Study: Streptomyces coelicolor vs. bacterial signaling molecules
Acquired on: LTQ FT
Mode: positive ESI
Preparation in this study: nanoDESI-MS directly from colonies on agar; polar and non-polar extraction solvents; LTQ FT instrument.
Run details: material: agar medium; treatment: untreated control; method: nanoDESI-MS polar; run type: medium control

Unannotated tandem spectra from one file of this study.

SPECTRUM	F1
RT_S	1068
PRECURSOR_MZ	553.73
536.22/20
535.27/22
534.22/12
440.16/21
439.18/36
343.14/44
326.17/100
325.17/32
245.06/11
244.03/80

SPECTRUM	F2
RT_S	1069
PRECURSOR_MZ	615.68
599.25/13
598.24/48
597.28/100
596.28/21
518.31/21
500.24/13
376.02/16
369.12/32
351.15/19
247.11/44

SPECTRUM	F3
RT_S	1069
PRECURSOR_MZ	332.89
316.08/10
315.10/32
314.08/55
243.01/41
240.17/26
214.96/10
213.05/14
202.97/100
200.95/16
198.95/8

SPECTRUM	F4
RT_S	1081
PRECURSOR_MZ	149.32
132.88/100
132.00/5
130.90/30
129.90/77
103.85/32
101.83/16

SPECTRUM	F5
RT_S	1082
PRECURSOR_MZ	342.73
326.14/22
325.13/77
324.11/100
298.05/24
297.11/14
229.11/18
227.04/14
223.02/18
211.03/29
141.87/22

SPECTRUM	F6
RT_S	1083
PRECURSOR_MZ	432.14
423.01/8
422.11/12
415.17/9
414.17/22
413.14/32
336.12/100
266.98/8
251.00/33
234.98/10
202.96/26

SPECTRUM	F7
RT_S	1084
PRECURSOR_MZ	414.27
397.31/51
396.16/89
395.14/100
386.18/24
378.18/12
377.29/13
344.19/14
282.99/14
267.23/11
216.97/95

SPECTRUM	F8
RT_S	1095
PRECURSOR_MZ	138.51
129.42/45
126.43/20
120.89/100
119.92/30
110.95/16
109.86/55
108.97/16
95.97/19
94.88/21
71.89/53

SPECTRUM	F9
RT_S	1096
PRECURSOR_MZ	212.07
195.00/25
193.99/36
192.94/37
184.03/55
183.06/100
168.91/16
166.97/13
165.97/55
85.87/18
69.82/25

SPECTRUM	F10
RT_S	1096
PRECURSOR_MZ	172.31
154.90/48
154.01/73
152.96/100
145.06/43
128.99/55
128.02/87
126.09/52
112.02/33
104.87/33
86.92/67

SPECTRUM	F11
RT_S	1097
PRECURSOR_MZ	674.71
658.32/7
657.33/100
656.30/34
655.22/61
629.29/33
612.34/12
611.29/48
573.26/10
572.21/42
546.34/21

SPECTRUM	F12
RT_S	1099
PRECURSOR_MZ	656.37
639.33/17
638.33/18
637.20/20
629.36/100
612.23/13
611.25/37
528.25/45
484.33/16
431.29/17
412.19/11

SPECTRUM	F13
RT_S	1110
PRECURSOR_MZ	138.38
129.49/30
123.89/20
121.03/100
119.90/70
110.98/27
109.94/50
108.88/36
95.02/19
80.90/19
71.93/27

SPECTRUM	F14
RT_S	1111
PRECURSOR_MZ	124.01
111.36/6
95.99/7
94.94/100
81.91/16
80.94/13
79.86/4
71.73/5

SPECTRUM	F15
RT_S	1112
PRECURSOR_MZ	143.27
134.47/100
133.90/64
131.36/65
125.95/64
124.92/42
123.86/93
122.35/72
113.99/32
97.93/44
96.94/44

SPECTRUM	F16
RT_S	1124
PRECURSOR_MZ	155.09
137.80/24
111.86/23
109.95/100

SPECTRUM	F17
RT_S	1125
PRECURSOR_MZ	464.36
448.16/54
447.16/87
446.13/87
445.13/67
421.19/19
403.21/16
366.11/100
365.16/15
350.25/35
348.13/60

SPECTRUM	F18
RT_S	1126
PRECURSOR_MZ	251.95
234.97/24
234.02/92
233.03/46
223.04/100
207.07/19
165.89/73
153.93/28
137.87/33
135.98/20
109.87/23

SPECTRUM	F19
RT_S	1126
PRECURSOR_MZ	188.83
170.96/42
169.97/17
146.99/11
145.90/100
144.05/19
142.92/23
142.00/14
123.81/28
117.88/13
85.88/15

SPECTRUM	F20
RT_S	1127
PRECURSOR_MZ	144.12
127.09/26
126.13/19
115.69/8
102.01/31
100.00/33
86.04/48
84.77/27
83.93/44
74.91/100
71.75/62

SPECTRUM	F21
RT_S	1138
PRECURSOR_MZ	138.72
129.45/34
120.97/100
120.02/27
111.04/31
109.86/46
108.96/16
95.93/19
94.90/32
81.95/12
71.98/22

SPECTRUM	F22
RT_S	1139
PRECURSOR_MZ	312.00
295.02/16
294.02/86
293.03/100
267.98/10
267.17/20
266.04/11
265.24/14
252.05/9
215.10/10
197.05/9

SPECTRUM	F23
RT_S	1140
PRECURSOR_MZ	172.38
155.04/76
154.01/47
144.03/50
130.98/39
128.01/56
125.88/45
111.95/48
104.97/61
86.87/100
85.97/45

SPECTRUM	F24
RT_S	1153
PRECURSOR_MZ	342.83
332.89/15
326.12/27
325.14/80
324.12/100
298.12/22
229.05/21
227.03/18
223.02/21
211.08/27
142.01/21

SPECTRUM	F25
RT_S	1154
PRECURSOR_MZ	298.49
281.03/84
280.06/99
279.09/55
271.01/52
268.16/29
267.08/77
253.07/28
210.99/43
209.08/26
135.94/100

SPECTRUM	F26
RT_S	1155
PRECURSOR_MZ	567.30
557.48/14
550.29/26
549.27/43
548.17/50
524.29/9
523.29/100
522.22/12
468.15/44
453.16/10
437.30/8

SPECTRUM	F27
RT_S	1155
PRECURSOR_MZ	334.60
325.84/13
324.91/17
317.08/38
316.13/100
315.18/19
290.11/20
286.16/18
242.26/26
241.17/21
237.02/12

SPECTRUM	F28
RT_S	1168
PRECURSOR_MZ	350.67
333.23/43
332.11/100
314.06/13
306.15/16
304.26/9
288.20/21
253.19/20
231.06/10
230.07/34
137.94/12

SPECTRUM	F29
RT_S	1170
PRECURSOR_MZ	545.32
535.41/18
528.22/32
527.19/100
526.18/82
515.29/13
501.09/22
500.25/16
449.33/14
447.20/15
416.25/13

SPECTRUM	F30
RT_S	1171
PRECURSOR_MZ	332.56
315.10/57
314.13/100
313.11/69
242.99/40
242.08/22
241.34/27
240.19/53
211.01/26
203.03/18
128.96/29

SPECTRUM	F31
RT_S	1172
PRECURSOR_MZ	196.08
178.05/28
169.12/12
168.09/100
167.08/64
166.01/12
152.04/18
150.00/17
138.10/35
128.89/25
113.01/20

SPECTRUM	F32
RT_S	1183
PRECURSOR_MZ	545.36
535.98/21
535.08/31
528.20/38
527.22/100
526.19/77
515.23/18
501.18/22
449.32/28
447.26/17
416.19/18

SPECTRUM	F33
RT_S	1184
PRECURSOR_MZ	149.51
132.89/100
131.96/5
130.88/10
103.83/32

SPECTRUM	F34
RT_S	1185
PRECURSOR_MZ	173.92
156.00/36
154.86/73
144.95/26
130.98/45
129.04/24
127.99/37
126.94/100
116.01/94
86.92/36
69.95/50

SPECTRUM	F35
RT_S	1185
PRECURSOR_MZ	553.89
536.19/32
535.23/26
534.26/13
440.19/31
439.16/44
343.12/54
327.10/11
326.16/95
325.13/43
244.06/100

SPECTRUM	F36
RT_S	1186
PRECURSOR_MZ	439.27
421.15/5
343.20/13
342.11/100
324.15/15
229.18/20
212.10/6

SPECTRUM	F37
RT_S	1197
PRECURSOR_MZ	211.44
194.95/17
193.95/24
192.94/32
183.96/93
183.00/65
169.03/26
168.01/6
165.96/100
127.06/6
69.82/12

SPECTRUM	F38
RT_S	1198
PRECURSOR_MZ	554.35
537.24/17
536.19/30
535.24/18
440.17/28
343.09/54
327.15/18
326.17/100
325.16/43
245.06/13
244.07/83

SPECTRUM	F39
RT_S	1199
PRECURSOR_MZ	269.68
253.12/7
251.97/14
250.99/100
223.12/9
203.03/6
169.96/5
155.90/19
136.93/48
135.90/38
109.86/12

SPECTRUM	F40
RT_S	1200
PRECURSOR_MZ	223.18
206.08/61
205.13/13
179.02/15
178.13/42
175.20/29
167.03/30
160.72/12
140.10/8
137.91/100
109.96/96

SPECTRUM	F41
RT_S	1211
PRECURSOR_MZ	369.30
352.05/41
351.13/64
350.16/100
338.14/12
324.26/28
268.96/17
255.16/17
251.14/11
240.02/14
237.09/14

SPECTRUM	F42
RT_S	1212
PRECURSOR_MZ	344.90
335.00/5
328.14/8
327.11/21
326.09/40
228.96/56
228.00/10
226.97/100
213.10/6
196.98/5
115.93/48

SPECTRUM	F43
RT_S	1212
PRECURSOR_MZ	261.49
244.01/18
243.08/81
242.11/49
233.04/21
147.91/47
146.96/36
135.91/13
129.91/14
128.93/100
85.85/10
